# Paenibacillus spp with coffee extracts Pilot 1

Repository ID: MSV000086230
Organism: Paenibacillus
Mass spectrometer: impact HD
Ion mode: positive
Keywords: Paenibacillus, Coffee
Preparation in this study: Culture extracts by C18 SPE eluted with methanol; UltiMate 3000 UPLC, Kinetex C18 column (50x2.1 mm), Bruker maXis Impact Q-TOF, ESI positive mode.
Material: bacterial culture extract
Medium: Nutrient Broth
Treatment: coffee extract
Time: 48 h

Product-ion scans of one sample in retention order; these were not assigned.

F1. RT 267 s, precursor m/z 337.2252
110.043   100; 70.031   28; 244.149   22; 129.078   22; 84.049   18; 120.054   17; 335.207   16; 337.222   15; 147.089   10; 130.062   9; 98.946   9; 251.102   8; 266.147   8; 83.028   8; 115.061   7; 122.072   7; 111.046   6; 84.013   6; 292.974   6; 110.066   6; 139.097   6; 274.960   5; 231.108   5; 116.958   5; 249.117   5; 123.029   5; 223.103   5; 183.128   5

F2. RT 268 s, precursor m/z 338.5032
110.044   100; 244.150   36; 129.077   35; 120.054   26; 84.050   25; 336.212   23; 70.032   21; 147.089   21; 217.115   13; 98.945   13; 266.151   12; 130.061   10; 274.964   10; 245.152   10; 156.056   9; 292.973   9; 251.101   9; 296.147   9; 93.015   8; 155.071   7; 231.105   7; 226.110   7; 226.144   7; 245.113   7; 86.065   6; 139.074   6; 169.077   6; 134.972   6

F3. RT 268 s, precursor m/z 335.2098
110.044   100; 335.210   48; 129.076   28; 70.031   23; 120.054   22; 244.148   19; 84.050   14; 111.047   13; 130.062   10; 98.945   10; 266.147   10; 139.100   9; 147.089   8; 155.068   8; 174.108   7; 136.057   7; 217.115   7; 121.059   7; 221.123   7; 256.950   6; 249.121   6; 167.065   6; 116.959   6; 122.070   6; 122.045   6; 195.070   6; 156.053   6; 84.014   6

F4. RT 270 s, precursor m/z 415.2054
119.059   100; 135.056   15; 107.058   12; 120.063   10; 91.024   5

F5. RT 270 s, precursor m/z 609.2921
195.069   100; 119.059   60; 135.056   25; 196.071   10; 120.062   7; 138.041   7; 107.057   6; 281.126   3

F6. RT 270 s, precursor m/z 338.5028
110.043   100; 244.150   41; 129.077   33; 120.054   25; 147.089   22; 70.031   22; 84.050   19; 155.068   14; 130.062   12; 336.209   11; 240.114   10; 266.150   10; 168.089   9; 292.975   9; 98.946   8; 226.090   8; 249.122   8; 274.962   8; 207.105   8; 102.025   7; 245.152   7; 313.172   7; 256.948   7; 217.117   7; 226.135   7; 121.057   6; 233.121   6; 248.132   6

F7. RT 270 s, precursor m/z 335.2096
110.044   100; 335.208   41; 129.077   32; 120.055   26; 84.049   25; 147.089   19; 70.032   19; 98.946   14; 130.061   14; 226.091   12; 175.097   11; 266.145   9; 139.098   8; 166.070   8; 111.046   8; 292.978   8; 168.092   7; 190.137   7; 221.126   7; 83.029   6; 248.135   6; 136.052   6; 231.105   6; 123.030   6; 138.104   6; 151.063   6; 138.042   6; 226.140   6

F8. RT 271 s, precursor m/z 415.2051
119.059   100; 120.062   13; 135.056   12; 107.057   10; 91.024   5; 133.039   4; 110.044   3

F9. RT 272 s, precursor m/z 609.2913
195.069   100; 119.059   59; 135.056   25; 196.071   10; 138.041   6; 107.057   5; 120.061   4; 129.029   3; 437.187   3

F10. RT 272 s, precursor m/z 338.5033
110.043   100; 129.076   36; 244.150   29; 120.053   24; 147.090   23; 70.032   22; 315.174   20; 292.973   16; 336.214   16; 130.061   15; 297.160   14; 84.050   14; 279.149   13; 266.149   12; 217.115   12; 226.091   11; 245.153   10; 84.014   9; 102.026   8; 226.137   8; 249.113   8; 274.146   8; 176.099   8; 98.947   8; 195.095   7; 274.959   7; 248.134   7; 111.046   7

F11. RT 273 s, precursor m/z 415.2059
119.059   100; 135.056   16; 107.058   15; 120.060   14; 155.058   9; 315.173   6; 110.044   5; 84.050   5; 117.044   5; 136.056   4; 91.024   4; 297.159   4; 129.076   4; 133.040   4; 70.031   3

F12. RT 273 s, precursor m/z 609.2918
195.069   100; 119.059   85; 135.055   37; 120.060   16; 196.073   16; 369.181   12; 129.077   10; 437.187   9; 371.201   7; 129.031   7; 315.177   7; 84.050   6; 107.056   6; 110.044   6; 86.066   5; 183.129   5; 353.194   5; 127.060   5; 415.206   5; 607.400   4; 138.040   4; 136.055   4; 155.060   4; 297.160   4; 244.115   4; 281.124   3; 316.186   3; 198.108   3

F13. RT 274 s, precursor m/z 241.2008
98.946   100; 116.959   35; 134.972   21; 107.057   21; 93.040   17; 121.075   15; 81.038   13; 83.054   11; 91.024   10; 152.984   10; 95.056   8; 69.036   8; 149.109   7; 110.045   7; 154.054   7; 135.093   7; 103.026   7; 109.073   7; 139.087   6; 70.030   5; 97.073   5; 112.059   5; 125.070   5; 120.053   5; 163.123   5; 79.022   5; 82.035   5; 67.019   4

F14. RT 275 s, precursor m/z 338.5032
110.043   100; 244.151   35; 130.061   22; 70.032   19; 315.175   18; 120.052   18; 147.090   17; 129.078   16; 84.049   15; 292.972   14; 297.162   11; 98.945   11; 217.115   9; 175.100   8; 231.106   8; 155.072   7; 167.098   7; 115.059   7; 195.093   7; 95.032   7; 226.109   6; 266.148   6; 249.119   6; 256.952   6; 245.110   5; 245.153   5; 184.092   5; 123.054   5

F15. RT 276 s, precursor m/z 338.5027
110.044   100; 129.077   40; 244.149   40; 130.061   30; 120.054   27; 147.088   24; 70.032   21; 84.050   20; 274.962   16; 217.115   13; 226.140   13; 240.113   12; 145.076   11; 292.974   11; 235.114   10; 249.118   10; 98.947   9; 313.176   9; 86.067   9; 184.087   9; 315.175   8; 155.068   8; 266.152   7; 93.017   7; 226.110   7; 175.100   7; 195.062   6; 168.093   6

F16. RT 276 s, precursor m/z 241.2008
98.946   100; 116.958   31; 134.972   12; 110.043   11; 152.983   10; 70.034   8; 107.057   7; 93.040   7; 121.075   6; 120.052   6; 154.051   6; 135.091   5; 69.035   4; 84.014   4; 95.055   4; 91.024   4; 111.051   3; 152.051   3; 150.957   3; 158.975   3; 98.079   3; 83.056   3; 109.042   3; 99.949   3; 176.984   3; 98.031   3; 149.108   3

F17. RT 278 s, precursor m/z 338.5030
110.043   100; 244.152   27; 129.078   24; 120.054   22; 84.049   19; 147.088   17; 292.972   16; 70.031   14; 133.040   13; 283.077   12; 86.065   10; 130.060   9; 111.046   9; 217.115   8; 122.070   8; 175.096   8; 182.090   7; 167.096   7; 274.961   7; 98.946   7; 313.178   7; 240.118   6; 233.120   6; 235.110   6; 159.069   6; 266.145   6; 102.026   6; 336.211   6

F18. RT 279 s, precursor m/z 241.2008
98.946   100; 116.958   48; 110.044   17; 134.970   16; 95.056   12; 154.049   9; 97.071   7; 152.983   7; 121.076   6; 91.023   6; 67.020   6; 70.031   6; 130.040   5; 69.038   5; 137.034   5; 107.060   5; 99.949   5; 103.025   5; 120.055   4; 133.040   4; 79.024   4; 81.038   4; 93.038   4; 135.069   3; 83.054   3; 133.077   3

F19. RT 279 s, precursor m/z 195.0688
138.042   100; 107.032   49; 151.099   28; 110.044   27; 195.069   22; 123.017   15; 108.040   12; 136.075   10; 135.067   9; 193.150   9; 83.029   8; 150.092   6; 109.011   5; 139.044   4; 178.126   3; 98.031   3; 154.052   3; 152.102   3; 149.084   3

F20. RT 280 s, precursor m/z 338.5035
110.044   100; 244.149   41; 129.077   33; 84.050   23; 120.055   21; 147.090   21; 70.031   19; 331.173   16; 130.060   15; 86.065   12; 217.116   11; 313.168   11; 98.948   10; 292.970   10; 167.094   9; 256.949   9; 156.055   9; 136.053   9; 130.078   8; 283.079   8; 153.070   8; 266.139   7; 336.210   7; 133.040   7; 315.191   7; 139.098   7; 102.027   7; 267.147   6

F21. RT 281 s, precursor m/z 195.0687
138.042   100; 107.032   31; 110.043   25; 195.068   24; 151.100   19; 123.017   15; 193.150   8; 135.067   8; 108.039   7; 83.029   7; 136.074   5; 109.011   4; 139.044   4; 150.092   4; 109.047   4; 121.050   3

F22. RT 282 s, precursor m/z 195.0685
138.042   100; 195.069   27; 107.032   27; 151.100   27; 110.043   25; 108.040   19; 123.017   15; 135.067   12; 150.092   9; 193.150   9; 136.074   8; 83.029   8; 109.048   6; 139.046   5; 109.012   4; 154.051   4; 121.049   3; 95.030   3; 178.125   3; 152.103   3

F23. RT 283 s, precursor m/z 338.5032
110.044   100; 244.148   47; 120.054   35; 129.077   33; 70.031   29; 130.062   26; 147.089   25; 84.050   24; 292.973   22; 217.115   18; 111.047   15; 115.059   14; 266.148   14; 102.026   13; 315.175   12; 226.140   10; 155.067   10; 136.052   10; 98.946   9; 112.060   9; 168.089   9; 86.067   9; 95.058   8; 167.064   8; 175.081   8; 274.140   8; 195.093   8; 226.115   8

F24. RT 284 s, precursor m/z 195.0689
138.042   100; 108.040   55; 151.100   37; 195.068   30; 110.044   25; 107.032   22; 150.092   21; 123.017   18; 135.067   18; 193.151   13; 109.047   11; 136.074   8; 83.029   7; 149.084   6; 139.045   5; 109.012   5; 154.052   4; 178.126   4; 121.049   3; 152.102   3

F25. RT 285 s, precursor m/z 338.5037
110.043   100; 244.151   29; 120.055   23; 129.077   20; 147.090   18; 130.061   18; 70.033   16; 297.162   14; 292.974   14; 84.049   11; 226.139   10; 266.148   9; 245.152   9; 116.046   9; 98.945   9; 274.963   8; 248.134   8; 102.025   8; 217.118   7; 84.012   7; 315.172   7; 231.107   6; 103.028   6; 148.088   6; 91.024   6; 249.113   6; 240.114   6; 123.090   6

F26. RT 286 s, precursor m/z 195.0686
138.042   100; 108.040   38; 110.044   31; 151.100   27; 195.069   22; 123.016   16; 150.092   14; 135.067   14; 107.032   11; 193.151   10; 83.028   8; 109.048   7; 136.074   6; 139.044   5; 109.012   5; 149.084   4; 70.032   4; 154.051   4; 152.104   4; 98.031   3

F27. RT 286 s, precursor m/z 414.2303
414.230   100; 396.217   34; 133.040   17; 397.222   12; 329.192   8; 110.044   8; 120.054   7; 311.176   7; 129.077   7; 329.160   7; 155.058   6; 119.057   5; 84.048   4; 196.190   4; 398.218   4; 315.171   3; 86.063   3; 353.152   3; 136.051   3; 293.166   3; 169.076   2; 86.030   2; 347.201   2; 297.159   2; 330.188   2; 112.059   2; 183.130   2; 116.045   2

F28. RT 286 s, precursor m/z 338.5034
110.043   100; 129.077   33; 244.149   32; 120.056   20; 84.050   20; 155.070   17; 217.117   16; 147.090   15; 226.138   15; 292.977   14; 130.060   14; 226.110   14; 70.031   13; 248.135   11; 297.157   10; 203.096   9; 175.080   8; 274.962   8; 95.056   8; 98.947   8; 266.148   8; 256.946   8; 250.134   7; 336.213   7; 245.156   7; 139.097   7; 116.959   7; 323.150   7

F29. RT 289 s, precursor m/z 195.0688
138.042   100; 110.044   26; 195.069   25; 123.017   15; 83.028   8; 151.100   7; 108.041   7; 154.050   4; 98.030   4; 135.067   4; 109.013   4; 150.091   3; 139.045   3

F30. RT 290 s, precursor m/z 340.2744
110.044   100; 84.050   51; 120.054   35; 70.031   33; 129.078   31; 147.090   20; 244.152   18; 98.946   18; 130.061   17; 83.029   13; 274.964   13; 111.048   11; 155.067   11; 256.948   9; 96.051   9; 184.088   9; 130.041   8; 133.078   8; 217.116   7; 86.068   7; 158.072   7; 116.046   7; 167.096   7; 296.145   6; 93.038   6; 91.025   6; 203.095   6; 175.093   6

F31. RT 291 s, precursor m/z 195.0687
138.042   100; 110.044   30; 195.068   24; 123.016   16; 83.029   8; 109.012   5; 139.045   5; 154.051   4; 108.039   3

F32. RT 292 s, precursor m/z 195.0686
138.042   100; 110.043   25; 195.068   24; 123.017   15; 83.029   6; 109.011   5; 139.045   5; 154.051   4

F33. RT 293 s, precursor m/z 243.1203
98.947   100; 116.959   36; 199.103   30; 241.154   28; 198.095   20; 121.049   17; 154.051   17; 134.971   17; 152.984   14; 98.031   14; 120.053   13; 197.093   9; 183.071   8; 150.091   8; 124.062   8; 172.089   8; 122.055   8; 110.044   7; 129.047   7; 103.026   6; 139.979   6; 105.042   5; 102.939   5; 108.039   5; 184.077   5; 200.107   4; 119.045   4; 211.111   4

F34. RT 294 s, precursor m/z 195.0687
138.042   100; 110.043   28; 195.068   26; 123.016   18; 83.029   9; 109.012   4; 98.030   4; 154.050   4; 139.047   4

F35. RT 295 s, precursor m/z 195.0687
138.042   100; 195.069   31; 110.043   21; 123.016   16; 83.029   7; 109.012   5; 154.051   4; 139.044   3; 98.031   3

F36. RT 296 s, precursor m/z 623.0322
540.003   100; 623.031   75; 477.985   38; 558.016   33; 393.964   25; 475.990   21; 455.982   20; 413.970   15; 415.966   14; 331.943   13; 541.007   9; 351.952   9; 289.932   8; 457.979   6; 353.946   5; 290.914   5; 373.957   5; 291.927   4; 329.949   4; 269.924   4; 125.966   4; 478.984   4; 311.935   4; 395.959   4; 274.919   4; 287.936   4; 333.942   4; 349.958   4

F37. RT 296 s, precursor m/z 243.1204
98.946   100; 116.959   39; 134.972   24; 199.104   21; 241.155   13; 150.093   12; 120.054   12; 154.049   12; 198.095   11; 98.031   7; 163.101   6; 124.062   6; 121.050   6; 99.950   5; 141.045   5; 149.084   5; 152.986   4; 170.071   4; 107.034   4; 172.087   4; 243.120   4; 83.029   4; 110.043   4; 135.067   4

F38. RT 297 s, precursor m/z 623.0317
540.004   100; 623.031   74; 477.985   39; 558.015   34; 393.963   26; 475.990   26; 455.982   22; 413.970   16; 331.944   15; 415.967   14; 351.950   12; 541.006   9; 289.931   9; 457.979   7; 353.946   7; 290.914   6; 329.947   5; 333.941   5; 395.959   5; 349.956   5; 287.935   5; 125.966   5; 373.956   5; 269.923   5; 478.982   5; 291.927   4; 274.919   4; 311.936   4

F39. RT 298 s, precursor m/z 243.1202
98.946   100; 116.959   58; 134.972   22; 154.052   18; 120.054   17; 199.104   7; 124.057   7; 70.031   6; 153.041   5; 103.025   5; 243.121   4; 241.159   4; 152.982   4

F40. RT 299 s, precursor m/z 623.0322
540.004   100; 623.031   76; 477.986   36; 558.014   33; 393.965   25; 475.990   21; 455.983   19; 413.972   15; 415.965   14; 331.944   13; 541.007   9; 351.952   8; 289.933   8; 457.977   6; 290.915   6; 269.922   5; 125.965   5; 291.926   5; 395.958   4; 353.946   4; 333.939   4; 329.949   4; 373.956   4; 287.936   4; 311.935   4; 478.982   4; 349.954   4; 352.934   4

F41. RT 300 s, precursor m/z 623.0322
540.004   100; 623.031   81; 477.985   37; 558.016   34; 393.963   25; 475.990   23; 455.983   20; 413.969   17; 331.944   16; 415.966   15; 541.006   10; 351.951   10; 289.931   8; 457.979   6; 290.915   6; 353.947   5; 287.935   5; 333.939   5; 395.958   5; 373.956   4; 559.019   4; 269.925   4; 329.948   4; 274.918   4; 391.965   4; 478.985   4; 291.926   4

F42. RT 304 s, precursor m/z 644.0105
641.204   100; 642.206   32; 120.052   12; 155.065   8; 171.055   7; 371.149   7; 314.156   5; 245.096   5

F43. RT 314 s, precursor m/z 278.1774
149.000   100; 218.092   13; 117.044   12; 191.066   10; 150.005   10; 205.084   9; 91.023   9; 233.117   9; 105.040   7; 129.043   7; 121.004   6; 278.176   6; 179.070   4; 204.075   4; 178.061   4; 193.087   3; 110.043   3

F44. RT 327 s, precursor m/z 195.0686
138.042   100; 195.068   29; 110.044   26; 123.017   17; 83.030   6; 109.012   5; 139.044   5; 70.031   4; 111.028   4

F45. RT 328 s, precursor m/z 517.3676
517.367   100; 120.054   4; 129.076   4; 445.378   3

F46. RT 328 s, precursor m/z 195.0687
138.042   100; 195.068   25; 110.043   22; 123.016   16; 83.028   8; 109.011   5; 139.044   4; 70.032   3; 98.030   3; 69.011   3

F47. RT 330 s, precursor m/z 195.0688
138.042   100; 110.043   27; 195.069   26; 123.017   16; 83.029   7; 109.012   5; 70.032   4; 139.045   4; 154.052   4

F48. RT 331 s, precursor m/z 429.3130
429.313   100; 120.054   11; 129.076   8; 182.932   8; 86.066   6; 127.063   5

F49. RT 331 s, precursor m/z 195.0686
138.042   100; 195.069   27; 110.043   26; 123.016   18; 83.029   9; 139.044   5; 109.012   5; 154.051   4; 69.012   4

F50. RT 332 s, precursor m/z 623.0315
540.003   100; 623.032   76; 477.985   37; 558.014   30; 475.990   24; 393.964   23; 455.983   19; 413.970   17; 415.966   14; 331.943   13; 351.952   11; 541.007   9; 289.931   7; 457.983   7; 329.949   5; 291.925   5; 353.947   5; 395.959   5; 290.915   5; 287.934   5; 269.924   5; 125.966   5; 373.954   4; 333.939   4; 478.984   4; 274.918   4; 204.955   4; 309.940   4

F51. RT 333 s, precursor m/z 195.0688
138.042   100; 110.044   30; 195.069   25; 123.017   18; 83.029   7; 139.046   7; 98.031   6; 154.050   5; 109.012   4
